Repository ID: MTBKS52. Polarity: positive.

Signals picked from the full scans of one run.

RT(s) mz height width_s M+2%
9 186.961 2.8e1 8 -
10 128.952 3.3e1 8 -
13 186.956 2.3e1 7 -
15 128.952 3.6e1 28 -
15 117.934 2.3e1 4 -
18 130.967 4.1e1 22 -
19 145.930 2.6e1 11 -
20 117.937 2.7e1 23 -
21 145.938 2.8e1 3 -
24 186.960 2.2e1 11 -
29 128.954 3.3e1 9 -
36 158.962 6.7e1 7 -
37 130.967 4.1e1 13 -
41 146.165 3.5e1 5 -
42 105.002 3.1e1 2 -
42 386.922 9.2e1 3 -
42 699.854 3.1e1 4 -
43 555.853 9.3e1 3 -
43 701.797 9.0e1 3 -
43 868.841 8.9e1 2 -
43 498.905 8.1e1 4 -
43 557.852 7.6e1 4 -
43 582.892 6.9e1 4 -
43 726.858 6.6e1 3 -
43 646.846 6.0e1 2 -
43 727.855 6.0e1 3 -
43 558.851 5.8e1 2 -
43 752.857 5.8e1 3 -
43 786.811 5.6e1 2 -
43 784.814 5.5e1 2 -
43 725.861 5.2e1 3 -
43 416.872 5.0e1 4 -
43 100.025 4.9e1 5 -
43 482.859 4.8e1 4 -
43 123.041 4.6e1 4 -
43 841.827 4.5e1 4 -
43 271.945 4.4e1 3 -
43 724.861 4.4e1 3 -
43 985.792 3.7e1 3 -
43 729.842 3.6e1 3 -
43 500.898 3.6e1 3 -
43 698.863 3.6e1 3 -
43 983.805 3.3e1 3 -
43 468.914 3.3e1 4 -
43 874.797 3.2e1 3 -
43 368.875 3.0e1 5 -
43 654.846 2.9e1 3 -
43 839.839 2.7e1 3 -
43 956.802 2.6e1 4 -
43 153.035 2.5e1 4 -
43 760.828 2.5e1 3 -
43 1000.287 2.3e1 3 -
43 540.879 2.2e1 3 -
43 1043.769 2.2e1 2 -
43 928.292 2.2e1 3 -
43 940.785 2.1e1 3 -
43 441.875 9.4e1 4 -
43 411.917 9.3e1 3 -
43 452.897 9.2e1 3 -
43 496.904 8.9e1 3 -
43 255.941 8.9e1 4 -
43 756.849 8.5e1 2 -
43 870.820 8.3e1 4 -
43 754.856 8.1e1 4 -
43 556.858 8.0e1 4 -
43 645.843 7.9e1 4 -
43 584.888 7.6e1 4 -
43 583.890 6.3e1 4 -
43 451.902 6.1e1 4 -
43 499.892 6.1e1 4 -
43 682.836 5.6e1 4 -
43 442.873 5.2e1 3 -
43 327.897 4.8e1 4 -
43 867.840 4.7e1 3 -
43 133.001 4.7e1 4 -
43 222.907 4.7e1 3 -
43 297.940 4.6e1 4 -
43 569.840 4.4e1 4 -
43 840.837 4.3e1 3 -
43 901.771 4.2e1 4 -
43 684.822 4.2e1 4 -
43 873.806 4.1e1 3 -
43 941.794 3.5e1 3 -
43 115.990 3.5e1 3 -
43 897.794 3.4e1 4 -
43 568.858 3.3e1 3 -
43 117.948 3.3e1 3 -
43 998.774 2.7e1 3 -
43 927.324 2.3e1 4 -
43 302.897 2.1e1 4 -
44 869.820 8.1e1 3 -
44 481.857 7.1e1 3 -
44 110.317 6.1e1 3 -
44 899.795 6.0e1 3 -
44 300.899 5.6e1 4 -
44 110.680 5.3e1 3 -
44 783.822 5.0e1 4 -
44 680.829 4.5e1 3 -
44 298.943 4.4e1 3 -
44 116.989 3.8e1 4 -
44 130.017 3.8e1 4 -
44 110.543 3.0e1 3 -
44 110.263 2.8e1 3 -
44 1098.773 2.7e1 3 -
44 369.877 2.7e1 4 -
44 214.917 9.4e1 3 -
44 444.827 9.0e1 4 -
44 450.897 8.3e1 4 -
44 256.941 5.8e1 3 -
44 483.853 5.1e1 4 -
44 265.927 3.0e1 4 -
44 152.037 2.9e1 4 -
44 913.801 2.5e1 3 -
47 444.791 9.2e1 3 -
47 276.870 7.8e1 3 -
48 976.472 9.2e1 3 -
48 960.476 8.8e1 2 -
48 1266.338 5.4e1 2 -
48 936.497 7.5e1 3 -
48 454.710 6.8e1 2 -
50 740.602 7.1e1 3 -
50 134.044 6.9e1 4 -
50 309.055 4.4e1 2 -
50 304.151 3.5e1 3 -
51 120.065 5.6e1 6 -
51 131.051 5.9e1 4 -
51 336.944 4.7e1 4 -
52 149.065 5.9e1 5 -
52 118.085 4.2e1 3 -
52 221.028 2.8e1 3 -
53 203.053 5.6e1 4 -
53 563.224 6.1e1 2 -
55 120.068 2.6e1 6 -
55 106.051 2.3e1 7 -
56 163.059 9.2e1 5 -
56 677.178 8.7e1 2 -
56 868.250 8.1e1 3 -
56 618.229 5.9e1 3 -
56 146.091 5.5e1 2 -
56 1227.363 5.5e1 3 -
56 1177.358 5.3e1 3 -
56 712.189 4.7e1 3 -
56 259.089 4.1e1 2 -
56 820.761 3.8e1 3 -
56 109.026 3.7e1 4 -
56 926.788 3.0e1 4 -
56 157.012 2.9e1 7 -
56 664.185 8.6e1 3 -
56 690.185 8.5e1 2 -
56 1749.548 7.6e1 2 -
56 152.057 6.0e1 3 -
56 322.088 5.3e1 3 -
56 867.775 4.6e1 3 -
56 576.091 4.4e1 4 -
56 558.083 4.3e1 4 -
56 631.136 3.7e1 4 -
56 1391.431 3.6e1 2 -
56 115.039 3.6e1 4 -
57 673.166 6.8e1 3 -
57 381.542 6.6e1 4 -
57 525.656 6.2e1 3 -
57 805.179 7.5e1 7 -
57 1201.226 7.2e1 5 -
57 265.017 7.0e1 9 -
57 1139.235 6.0e1 3 -
57 799.125 5.5e1 4 -
57 185.008 4.8e1 3 -
57 396.034 4.6e1 10 -
57 837.135 4.1e1 8 -
57 1178.224 2.2e1 4 -
58 1223.242 3.4e1 3 -
58 1239.182 5.6e1 4 -
59 227.016 7.2e1 4 -
59 625.053 4.4e1 2 -
59 607.080 4.0e1 3 -
59 455.003 3.6e1 7 -
59 758.986 3.5e1 4 -
59 897.070 3.1e1 6 -
59 585.107 7.1e1 4 -
59 244.993 6.6e1 4 -
59 518.996 5.7e1 4 -
59 843.138 4.5e1 6 -
60 279.032 3.5e1 4 -
60 705.049 3.2e1 2 -
60 995.038 2.9e1 6 -
60 652.921 2.4e1 3 -
61 463.064 4.2e1 5 -
61 499.112 4.1e1 3 -
61 874.082 3.8e1 6 -
61 495.017 3.5e1 11 -
62 531.058 2.6e1 9 -
62 836.128 2.5e1 4 -
63 275.994 3.7e1 23 -
63 509.026 2.5e1 5 -
63 157.009 2.1e1 3 -
63 384.079 5.0e1 4 -
63 325.111 2.8e1 2 -
63 776.118 2.5e1 5 -
63 145.052 2.2e1 4 -
64 463.057 4.1e1 5 -
